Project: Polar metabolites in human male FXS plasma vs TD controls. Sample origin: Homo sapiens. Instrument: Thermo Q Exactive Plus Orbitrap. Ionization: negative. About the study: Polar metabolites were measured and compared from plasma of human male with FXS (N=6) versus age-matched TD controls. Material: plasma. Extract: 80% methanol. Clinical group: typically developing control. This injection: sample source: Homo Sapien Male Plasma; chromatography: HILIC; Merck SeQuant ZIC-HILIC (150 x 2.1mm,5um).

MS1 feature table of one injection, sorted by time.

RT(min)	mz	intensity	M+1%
10.86	133.040	2.7e5	-
10.86	214.073	2.6e5	-
10.86	173.082	2.6e5	-
10.86	99.019	2.6e5	-
10.86	202.073	2.5e5	-
10.86	210.078	2.2e5	-
10.86	158.046	2.2e5	-
10.86	116.024	2.1e5	-
10.86	336.859	2.1e5	-
10.86	135.055	2.1e5	-
10.86	236.883	2.1e5	-
10.86	174.066	2.0e5	-
10.86	201.078	2.0e5	-
10.86	135.030	2.0e5	-
10.86	164.046	1.9e5	-
10.86	156.926	1.9e5	-
10.86	150.030	1.9e5	-
10.86	120.019	1.9e5	-
10.86	123.019	1.9e5	-
10.86	138.066	1.8e5	-
10.86	94.003	1.8e5	-
10.86	122.975	1.7e5	-
10.86	176.941	1.7e5	-
10.86	160.062	1.6e5	-
10.86	151.050	1.5e5	-
10.86	211.073	1.5e5	-
10.86	158.035	1.5e5	-
10.86	89.013	1.4e5	-
10.86	196.931	1.4e5	-
10.86	140.045	1.4e5	-
10.86	119.060	1.4e5	-
10.86	138.030	1.4e5	-
10.86	165.077	1.3e5	-
10.86	142.040	1.2e5	-
10.86	254.894	1.2e5	-
10.86	204.088	1.2e5	-
10.86	176.057	1.1e5	-
10.86	218.905	1.1e5	-
10.86	135.019	9.9e4	-
10.86	151.061	9.5e4	-
10.86	137.046	9.2e4	-
10.86	104.024	8.9e4	-
10.86	147.055	8.5e4	-
10.86	456.808	8.4e4	-
10.86	141.066	7.8e4	-
10.86	434.813	7.1e4	-
10.86	136.939	6.7e4	-
10.86	96.044	6.7e4	-
10.86	100.003	6.5e4	-
10.87	389.051	2.9e5	9
10.89	291.084	4.9e5	-
10.89	138.970	4.5e5	-
10.89	96.949	2.2e5	-
10.89	225.089	2.1e5	-
10.89	216.981	2.0e5	-
10.89	228.089	1.8e5	-
10.89	255.100	1.5e5	-
10.89	195.926	1.4e5	-
10.91	96.963	2.9e5	-
10.91	191.008	2.8e5	-
10.94	164.071	7.2e4	-
10.94	78.973	6.9e4	-
10.96	294.994	7.0e5	4
10.96	371.975	2.9e5	-
10.96	293.997	1.7e5	-
10.96	130.997	1.2e5	-
10.96	154.998	7.7e4	-
10.96	250.987	6.5e4	-
10.96	450.948	1.6e5	23
10.98	122.035	6.6e5	-
10.98	134.035	5.9e5	-
10.98	92.024	5.3e5	-
10.98	133.051	4.1e5	-
10.98	94.992	2.2e5	-
10.98	174.946	2.0e5	-
10.98	94.976	1.6e5	-
10.98	116.024	1.6e5	-
10.98	199.062	9.7e4	-
10.98	132.019	6.8e4	-
10.98	189.041	6.7e4	-
10.99	502.930	2.6e5	24
11.01	78.965	2.8e5	-
11.01	234.914	1.4e5	-
11.01	212.093	1.1e5	-
11.01	156.056	8.1e4	-
11.03	231.000	7.2e4	-
11.03	185.154	7.0e4	-
11.06	96.968	5.2e5	-
11.08	75.007	5.1e5	-
11.08	74.992	1.9e5	-
11.10	133.051	4.1e5	-
11.10	164.057	8.0e4	-
11.10	98.035	7.5e4	-
11.10	157.013	6.8e4	-
11.10	172.964	6.7e4	-
11.13	94.003	1.6e5	-
11.13	135.067	1.2e5	-
11.13	175.024	1.2e5	-
11.13	95.012	6.5e4	-
11.15	336.899	8.3e4	-
